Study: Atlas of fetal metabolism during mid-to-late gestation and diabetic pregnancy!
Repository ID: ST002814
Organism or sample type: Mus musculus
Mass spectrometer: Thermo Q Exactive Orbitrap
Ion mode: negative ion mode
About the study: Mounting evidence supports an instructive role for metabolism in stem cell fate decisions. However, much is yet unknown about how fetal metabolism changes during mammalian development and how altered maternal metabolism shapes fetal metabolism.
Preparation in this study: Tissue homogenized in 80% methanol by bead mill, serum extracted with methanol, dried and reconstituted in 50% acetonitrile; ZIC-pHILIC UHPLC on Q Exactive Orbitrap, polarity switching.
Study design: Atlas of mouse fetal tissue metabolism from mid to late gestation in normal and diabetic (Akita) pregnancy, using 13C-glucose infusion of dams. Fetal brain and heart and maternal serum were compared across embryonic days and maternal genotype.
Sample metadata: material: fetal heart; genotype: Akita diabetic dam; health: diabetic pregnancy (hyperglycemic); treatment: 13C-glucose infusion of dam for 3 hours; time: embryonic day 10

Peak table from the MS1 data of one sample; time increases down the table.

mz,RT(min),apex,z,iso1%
231.999,11.09,2.6e4,-,-
174.039,11.09,2.5e4,-,-
232.901,11.09,2.4e4,-,-
254.030,11.09,2.1e4,-,-
173.044,11.09,2.1e4,-,-
156.947,11.09,2.1e4,-,-
215.019,11.09,2.0e4,-,-
217.975,11.09,1.8e4,-,-
236.902,11.09,1.4e4,-,-
481.976,11.09,1.4e4,-,-
396.853,11.09,1.4e4,-,-
428.845,11.09,1.3e4,-,-
205.034,11.15,2.1e5,1,7
304.060,11.15,2.0e5,1,11
133.013,11.15,2.0e5,1,9
131.081,11.15,1.3e5,-,-
304.078,11.15,1.2e5,-,-
203.019,11.15,1.1e5,-,-
174.946,11.15,1.1e5,-,-
177.003,11.15,1.1e5,-,-
166.964,11.15,6.3e4,-,-
251.041,11.15,6.1e4,-,-
402.054,11.15,4.1e4,-,-
370.999,11.15,2.8e4,-,-
223.994,11.15,2.7e4,-,-
233.029,11.15,2.5e4,-,-
167.943,11.15,2.4e4,-,-
267.035,11.15,2.4e4,-,-
252.924,11.15,2.3e4,-,-
276.894,11.15,2.1e4,-,-
247.045,11.15,1.9e4,-,-
197.019,11.15,1.9e4,-,-
554.822,11.15,1.9e4,-,-
186.003,11.15,1.7e4,-,-
163.024,11.15,1.6e4,-,-
199.023,11.15,1.6e4,-,-
124.003,11.15,1.6e4,-,-
335.100,11.15,1.3e4,-,-
267.074,11.15,1.3e4,-,-
170.996,11.21,6.3e4,-,-
